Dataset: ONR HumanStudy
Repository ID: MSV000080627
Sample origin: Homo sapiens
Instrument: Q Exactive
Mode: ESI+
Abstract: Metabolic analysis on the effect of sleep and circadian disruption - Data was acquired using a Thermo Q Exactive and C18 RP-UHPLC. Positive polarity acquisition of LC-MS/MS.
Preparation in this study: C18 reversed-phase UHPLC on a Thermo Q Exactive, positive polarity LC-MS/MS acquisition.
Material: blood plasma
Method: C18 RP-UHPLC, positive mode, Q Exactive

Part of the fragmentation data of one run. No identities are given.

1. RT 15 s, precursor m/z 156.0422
strong (>30%): 156.042
medium (5-30%): 74.097 110.071 130.063
weak (<5%): 75.100 96.968 98.919 112.052 131.066 140.143

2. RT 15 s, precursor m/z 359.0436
strong (>30%): 96.922 269.048 359.043
medium (5-30%): 62.982 98.919 112.896 199.991 204.024 287.058 301.037

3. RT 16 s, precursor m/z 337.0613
strong (>30%): 96.922 337.061
medium (5-30%): 80.948 82.945 132.003 175.045 203.077 204.024 217.056 279.055

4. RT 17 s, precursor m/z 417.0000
strong (>30%): 381.025
medium (5-30%): 199.990 255.032 323.019 337.035 359.043 382.028
weak (<5%): 62.982 112.896 269.048

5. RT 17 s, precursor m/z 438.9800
strong (>30%): 403.007
medium (5-30%): 80.948 381.024 404.011
weak (<5%): 82.945 96.922 160.060 164.930 199.991 207.014

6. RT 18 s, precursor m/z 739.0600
strong (>30%): 112.896 114.893 199.991 315.079
medium (5-30%): 80.948 96.922 203.053 359.043 381.025 403.007

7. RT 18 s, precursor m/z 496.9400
strong (>30%): 80.948 403.007
medium (5-30%): 82.945 96.922 164.930 198.865 203.053 381.021 404.011 460.966

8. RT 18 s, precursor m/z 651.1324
strong (>30%): 315.079 359.043
medium (5-30%): 269.048 316.082 360.046
weak (<5%): 182.042 287.058

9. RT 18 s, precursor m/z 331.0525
strong (>30%): 331.053
medium (5-30%): 96.922 225.054 243.065 269.044 287.054 305.064
weak (<5%): 56.965 164.930 199.075

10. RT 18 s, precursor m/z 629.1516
strong (>30%): 337.061
medium (5-30%): 204.024 315.079 338.064
weak (<5%): 203.077 247.066 279.055

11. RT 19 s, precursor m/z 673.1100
strong (>30%): 315.079 337.061 381.025
medium (5-30%): 199.990 204.024 316.082 338.064 673.115
weak (<5%): 279.055 382.029

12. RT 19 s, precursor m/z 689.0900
strong (>30%): 315.079 353.035
medium (5-30%): 316.082 331.052 337.061 354.038 355.035 396.998
weak (<5%): 315.044 352.993

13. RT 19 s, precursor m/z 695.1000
strong (>30%): 315.079 337.061 359.043
medium (5-30%): 199.993 204.024 269.048 316.088 360.046 403.008 695.098

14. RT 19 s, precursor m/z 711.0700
strong (>30%): 315.079 337.060 353.035 375.015
medium (5-30%): 204.027 316.087 331.059 359.049 376.023 502.486

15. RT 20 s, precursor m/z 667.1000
strong (>30%): 315.078 375.015
medium (5-30%): 316.082 331.053 376.019 377.018
weak (<5%): 315.044 332.061 353.040 374.967

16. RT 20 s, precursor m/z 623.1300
strong (>30%): 287.054 331.044
medium (5-30%): 225.054 243.065 261.075 269.043 305.065 332.047 349.054
weak (<5%): 288.058

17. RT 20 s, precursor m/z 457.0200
strong (>30%): 337.061 359.043
medium (5-30%): 199.994 204.027 215.142 227.114 255.035 269.047 287.063 360.047

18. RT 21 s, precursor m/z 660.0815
strong (>30%): 315.079
medium (5-30%): 316.082 369.003
weak (<5%): 182.043 257.078 276.147 315.028 317.091

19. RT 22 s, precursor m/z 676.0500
strong (>30%): 331.052
medium (5-30%): 58.066 160.062 173.846 198.926 236.997 289.193 293.102 315.083 339.978

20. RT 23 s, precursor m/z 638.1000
strong (>30%): 132.065 160.060 293.097
medium (5-30%): 161.064 276.148 294.101
weak (<5%): 114.056 247.095 293.065

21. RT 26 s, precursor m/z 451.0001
strong (>30%): 353.026
medium (5-30%): 120.082 166.088 315.083 341.023 429.000

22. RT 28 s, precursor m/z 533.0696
strong (>30%): 264.988 324.001 367.996
medium (5-30%): 92.027 222.046 278.285 285.210 325.007 369.117

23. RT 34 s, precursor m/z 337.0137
strong (>30%): 197.076 215.087 267.045 311.033
medium (5-30%): 116.967 142.000 204.027 249.036 268.050 285.059

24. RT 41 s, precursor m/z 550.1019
strong (>30%): 188.071 205.097
medium (5-30%): 112.100 146.062 189.076
weak (<5%): 130.066 281.285 302.023 346.012 374.146

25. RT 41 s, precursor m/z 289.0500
strong (>30%): 261.054 279.064
medium (5-30%): 84.961 192.036 215.052 217.068 235.078 243.047 261.029 262.057

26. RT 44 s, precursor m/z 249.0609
strong (>30%): 203.938 208.944 226.954 249.061
medium (5-30%): 185.930 230.142
weak (<5%): 117.989 144.888 169.087 227.958

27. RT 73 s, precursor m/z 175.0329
strong (>30%): 125.003 128.951 135.945 146.961 153.956
medium (5-30%): 55.935 88.968 106.992 158.961 175.035

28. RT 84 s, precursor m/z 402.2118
strong (>30%): 123.118 202.107 402.212
medium (5-30%): 145.051 175.036 203.113 277.267 282.960

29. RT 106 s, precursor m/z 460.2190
strong (>30%): 123.118 202.107 460.225
medium (5-30%): 123.997 127.975 145.051 182.933 203.057 260.117 421.944

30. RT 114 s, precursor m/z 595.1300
strong (>30%): 317.046
medium (5-30%): 79.114 83.981 113.899 316.313 318.053 358.411 485.311

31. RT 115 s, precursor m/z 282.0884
strong (>30%): 124.087 158.006 206.039 282.089
medium (5-30%): 92.049 108.044 125.091 159.010 205.047 207.042

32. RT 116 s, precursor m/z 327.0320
strong (>30%): 181.017 199.028 262.989 280.999
medium (5-30%): 244.982 263.905 263.997 282.006 286.010 304.020

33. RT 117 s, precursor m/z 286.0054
strong (>30%): 199.028 262.989 281.000
medium (5-30%): 86.061 123.118 181.020 185.125 202.111 217.041 263.908

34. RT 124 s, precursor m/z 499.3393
strong (>30%): 102.091 198.149
medium (5-30%): 100.076 123.118 199.154 499.338
weak (<5%): 92.926 311.214 342.035 402.190

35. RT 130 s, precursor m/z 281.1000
strong (>30%): 60.081 180.021 222.031
medium (5-30%): 181.025 182.018 222.011 223.035 224.028
weak (<5%): 61.085 95.086

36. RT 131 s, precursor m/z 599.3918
strong (>30%): 102.091
medium (5-30%): 84.081 101.981 123.118 202.110 216.127 430.915 571.848 599.392

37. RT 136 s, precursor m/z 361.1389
strong (>30%): 273.123 283.112 301.124 361.139
medium (5-30%): 57.071 149.025 255.116 274.126 284.114 333.149

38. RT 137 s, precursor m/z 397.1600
strong (>30%): 397.159
weak (<5%): 71.086 101.061 111.046 175.865 212.225 217.848 233.230 318.056 361.191

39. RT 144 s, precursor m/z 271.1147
strong (>30%): 271.114
weak (<5%): 83.086 95.086 111.081 192.913

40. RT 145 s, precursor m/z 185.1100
strong (>30%): 84.960 163.940
medium (5-30%): 55.935 102.970 105.935 123.945 128.951 143.997 162.007 181.951

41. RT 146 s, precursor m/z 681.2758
strong (>30%): 152.070 267.112 285.122 429.165
medium (5-30%): 224.109 266.121 284.132 286.133 301.155 430.169

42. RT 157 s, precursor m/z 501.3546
strong (>30%): 102.091 501.354
medium (5-30%): 103.096 118.088 123.118
weak (<5%): 81.070 84.081 264.272

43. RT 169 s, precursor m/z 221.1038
strong (>30%): 72.081 90.976 174.985 176.980 199.997
medium (5-30%): 181.988 193.124 194.993 198.004 205.134

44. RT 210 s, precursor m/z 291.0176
strong (>30%): 133.065 268.002
medium (5-30%): 55.935 132.066 134.069 160.060 183.011 224.016 228.008 286.013

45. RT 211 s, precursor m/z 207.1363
strong (>30%): 84.960 143.997
medium (5-30%): 102.970 120.981 125.986 162.007
weak (<5%): 184.969 191.073 203.938 207.135

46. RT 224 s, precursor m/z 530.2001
strong (>30%): 172.943 190.953 425.130 443.141
medium (5-30%): 154.932 195.959 213.969 407.120 444.145 445.139

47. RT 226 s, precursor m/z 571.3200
strong (>30%): 202.111
medium (5-30%): 95.087 104.107 123.118 145.051 184.076 237.821 312.955 434.434 443.150

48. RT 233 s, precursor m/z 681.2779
strong (>30%): 299.143 429.173
medium (5-30%): 66.970 152.072 300.147 380.395

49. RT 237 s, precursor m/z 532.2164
strong (>30%): 172.943 190.953 195.959 213.969 427.146 445.156
medium (5-30%): 154.932 347.195 446.160 486.194

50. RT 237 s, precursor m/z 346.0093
strong (>30%): 112.099
medium (5-30%): 70.066 114.936 120.967 165.093 172.031 203.108 217.029 247.171 302.023

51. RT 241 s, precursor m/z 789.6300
strong (>30%): 184.073
medium (5-30%): 86.096 185.077
weak (<5%): 125.000 186.078

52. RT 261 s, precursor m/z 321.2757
strong (>30%): 209.151 321.275
medium (5-30%): 210.157
weak (<5%): 55.989 67.976 81.071 84.961 146.163

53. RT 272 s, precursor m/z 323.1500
strong (>30%): 323.146
medium (5-30%): 57.071 59.050 81.071 86.097 95.086 109.102 251.128

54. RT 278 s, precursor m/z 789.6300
strong (>30%): 184.073
medium (5-30%): 86.096 185.077
weak (<5%): 60.082 125.000 186.080

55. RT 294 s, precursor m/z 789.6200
strong (>30%): 184.073
medium (5-30%): 86.096 185.077
weak (<5%): 60.081 125.000 186.078

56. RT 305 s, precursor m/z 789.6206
strong (>30%): 184.073
medium (5-30%): 86.096 125.000 185.077
weak (<5%): 60.081 186.078

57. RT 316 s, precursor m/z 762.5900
strong (>30%): 184.073
medium (5-30%): 86.096 185.077
weak (<5%): 60.081 125.000 186.078

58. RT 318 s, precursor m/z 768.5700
strong (>30%): 184.073
medium (5-30%): 86.096 146.982
weak (<5%): 57.070 69.070 71.086 83.086 85.101 125.000 185.078

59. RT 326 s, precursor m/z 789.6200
strong (>30%): 184.073
medium (5-30%): 86.096 125.000 185.077
weak (<5%): 60.081 186.078

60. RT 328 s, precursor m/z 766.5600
strong (>30%): 184.073
medium (5-30%): 86.096 146.982
weak (<5%): 69.070 81.070 95.085 125.000 185.077

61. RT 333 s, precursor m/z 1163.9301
strong (>30%): 86.096 146.982 184.073
medium (5-30%): 185.080 652.598
weak (<5%): 653.623 776.599

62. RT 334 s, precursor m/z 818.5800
strong (>30%): 184.073
medium (5-30%): 86.096 185.077
weak (<5%): 60.081 125.000 146.982 186.080

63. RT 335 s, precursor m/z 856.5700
strong (>30%): 184.073
medium (5-30%): 86.096 125.000 146.982 185.077
weak (<5%): 60.081 673.515

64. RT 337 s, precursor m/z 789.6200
strong (>30%): 184.073
medium (5-30%): 86.096 185.077
weak (<5%): 60.081 125.000 186.078

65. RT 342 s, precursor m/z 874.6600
strong (>30%): 184.073
medium (5-30%): 86.096 146.982
weak (<5%): 57.070 60.082 69.071 71.086 81.071 125.000 185.077

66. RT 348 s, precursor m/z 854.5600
strong (>30%): 184.073
medium (5-30%): 86.096 125.001 146.982 185.077
weak (<5%): 184.050 671.511

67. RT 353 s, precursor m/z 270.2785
strong (>30%): 57.070 69.070 70.066 71.086 83.086 84.082 97.102
medium (5-30%): 55.055 81.070 85.102

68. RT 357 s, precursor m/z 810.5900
strong (>30%): 184.073
medium (5-30%): 86.096 146.982
weak (<5%): 60.081 125.000 185.077

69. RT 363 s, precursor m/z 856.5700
strong (>30%): 86.096 146.982 184.073
medium (5-30%): 673.528
weak (<5%): 69.070 95.086 125.001 185.079 547.576 674.521

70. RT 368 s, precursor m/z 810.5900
strong (>30%): 184.073
medium (5-30%): 86.096 146.982
weak (<5%): 60.081 125.000 185.077

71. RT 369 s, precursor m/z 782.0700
strong (>30%): 184.073
medium (5-30%): 86.096 146.982
weak (<5%): 60.081 125.000 185.077

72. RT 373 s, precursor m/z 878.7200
strong (>30%): 184.073
medium (5-30%): 86.096 146.982
weak (<5%): 104.108 125.000 184.050 185.077 305.979

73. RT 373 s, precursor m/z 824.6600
strong (>30%): 184.073
medium (5-30%): 86.096 146.982
weak (<5%): 125.001 185.079 643.480

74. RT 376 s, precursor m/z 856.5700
strong (>30%): 86.096 146.982 184.073
medium (5-30%): 673.514
weak (<5%): 57.070 67.055 71.074 91.054 185.078 674.526

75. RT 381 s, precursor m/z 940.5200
strong (>30%): 86.096 146.982 466.534
medium (5-30%): 184.075 467.542 621.496 622.501 807.322
weak (<5%): 184.059 593.340

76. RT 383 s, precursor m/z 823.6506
strong (>30%): 184.073
medium (5-30%): 86.096 125.001 146.982 185.079
weak (<5%): 87.100 640.609 764.598

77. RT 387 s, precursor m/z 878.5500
strong (>30%): 184.073
medium (5-30%): 86.096 146.982 185.076
weak (<5%): 104.108 125.001 305.984

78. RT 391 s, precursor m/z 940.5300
strong (>30%): 86.096 146.982
medium (5-30%): 621.490 804.560
weak (<5%): 81.070 95.086 184.075 210.192 798.544 861.665

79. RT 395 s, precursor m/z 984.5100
strong (>30%): 86.096 146.982
medium (5-30%): 101.066 125.147 334.762 597.487 670.668 780.565 879.418 909.923

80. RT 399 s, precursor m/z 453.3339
strong (>30%): 187.037
medium (5-30%): 188.043 453.333
weak (<5%): 89.060 157.194 348.123

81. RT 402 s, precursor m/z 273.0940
strong (>30%): 273.093
weak (<5%): 64.884 65.956 85.950 86.041 87.045 98.052 150.104 201.921

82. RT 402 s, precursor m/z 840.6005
strong (>30%): 146.982 184.073
medium (5-30%): 86.096
weak (<5%): 57.071 87.045 125.001 185.078

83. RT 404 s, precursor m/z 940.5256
strong (>30%): 86.096 146.982
medium (5-30%): 184.076 621.488 745.479
weak (<5%): 67.055 81.070 95.086 622.498 804.560

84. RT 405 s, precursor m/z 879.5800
strong (>30%): 184.073
medium (5-30%): 86.096 125.001 146.982 185.077 305.985
weak (<5%): 104.107

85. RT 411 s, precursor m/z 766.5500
strong (>30%): 184.073
medium (5-30%): 86.096 146.982
weak (<5%): 57.071 60.082 71.086 95.086 125.000 184.050 185.076

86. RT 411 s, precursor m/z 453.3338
strong (>30%): 187.036
medium (5-30%): 188.043 453.334
weak (<5%): 217.157 413.268

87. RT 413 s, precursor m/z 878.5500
strong (>30%): 184.073
medium (5-30%): 86.096 146.982 185.077
weak (<5%): 104.108 125.001 184.050 305.984

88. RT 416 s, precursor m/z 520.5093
strong (>30%): 57.071 69.071 280.263 480.513 502.498 503.503
medium (5-30%): 67.055 81.071 95.086 135.118

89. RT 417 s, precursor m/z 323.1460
strong (>30%): 69.071 86.975 87.045 91.081 97.102 231.138 251.129 310.322 310.357

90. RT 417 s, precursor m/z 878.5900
strong (>30%): 184.073
medium (5-30%): 86.096 146.982
weak (<5%): 104.108 125.001 184.050 185.079

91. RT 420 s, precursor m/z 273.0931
strong (>30%): 273.094
weak (<5%): 55.027 55.901 87.044 94.042 150.104

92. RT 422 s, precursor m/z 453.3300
strong (>30%): 187.036
medium (5-30%): 188.041
weak (<5%): 172.996 257.076 413.269

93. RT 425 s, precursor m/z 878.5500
strong (>30%): 184.073
medium (5-30%): 86.096 146.982 185.077
weak (<5%): 60.081 125.001 184.050

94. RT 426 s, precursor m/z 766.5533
strong (>30%): 184.073
medium (5-30%): 86.096 125.000 146.984 185.077
weak (<5%): 71.086 83.086 95.086 184.050 583.481

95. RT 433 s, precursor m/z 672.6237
strong (>30%): 672.624
medium (5-30%): 87.044
weak (<5%): 184.075 349.885 371.312 393.705

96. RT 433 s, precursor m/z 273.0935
strong (>30%): 273.094
weak (<5%): 52.037 59.936 65.052 87.045 150.104 154.080

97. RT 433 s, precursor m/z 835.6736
strong (>30%): 86.096 146.982 184.073
medium (5-30%): 125.000 185.077 652.600
weak (<5%): 60.081 87.100 653.619 776.596

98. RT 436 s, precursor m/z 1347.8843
strong (>30%): 685.435 686.437
medium (5-30%): 86.096 146.982 687.455 1151.334
weak (<5%): 140.839 724.777

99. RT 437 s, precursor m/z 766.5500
strong (>30%): 184.073
medium (5-30%): 86.096 146.982 185.077
weak (<5%): 71.086 95.086 104.108 125.001

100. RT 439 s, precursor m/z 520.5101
strong (>30%): 57.071 67.055 69.071 83.085 97.102 280.263 502.498 503.505 520.517
medium (5-30%): 264.272

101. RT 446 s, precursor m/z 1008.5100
strong (>30%): 86.096 146.982
medium (5-30%): 362.357 388.454 621.496 819.757 880.736
weak (<5%): 109.102 186.057 489.328

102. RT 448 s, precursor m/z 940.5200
strong (>30%): 86.096 146.982
medium (5-30%): 621.498 804.562
weak (<5%): 71.073 95.086 184.074 313.275 678.257 806.568

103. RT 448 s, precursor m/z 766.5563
strong (>30%): 184.073
medium (5-30%): 86.096 146.982
weak (<5%): 71.086 95.086 125.001 184.050 185.079

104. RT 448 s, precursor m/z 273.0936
strong (>30%): 273.094
weak (<5%): 56.999

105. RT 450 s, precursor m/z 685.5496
strong (>30%): 317.208 685.546
medium (5-30%): 184.075 318.215
weak (<5%): 224.015 326.292

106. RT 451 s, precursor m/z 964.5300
strong (>30%): 86.096 146.982
medium (5-30%): 71.074 103.991 446.876 464.976 533.780 754.174 813.462 867.879

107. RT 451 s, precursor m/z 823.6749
strong (>30%): 86.096 184.073
medium (5-30%): 146.982 640.610
weak (<5%): 60.081 125.001 185.079 641.610 764.612

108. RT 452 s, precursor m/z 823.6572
strong (>30%): 86.096 184.073
medium (5-30%): 146.982 640.610
weak (<5%): 71.073 125.001 185.078

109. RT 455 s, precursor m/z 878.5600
strong (>30%): 184.073
medium (5-30%): 86.096 146.982 185.077
weak (<5%): 60.082 125.000 184.050

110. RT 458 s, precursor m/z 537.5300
strong (>30%): 282.277
medium (5-30%): 281.294 282.249 283.282 299.305
weak (<5%): 300.313

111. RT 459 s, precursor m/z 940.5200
strong (>30%): 86.096 146.982
medium (5-30%): 184.076 621.489 622.491 804.561
weak (<5%): 57.070 71.086 95.086 745.482

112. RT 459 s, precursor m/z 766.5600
strong (>30%): 184.073
medium (5-30%): 86.096 146.982 185.077
weak (<5%): 57.070 69.070 71.086 81.070 95.085 125.000
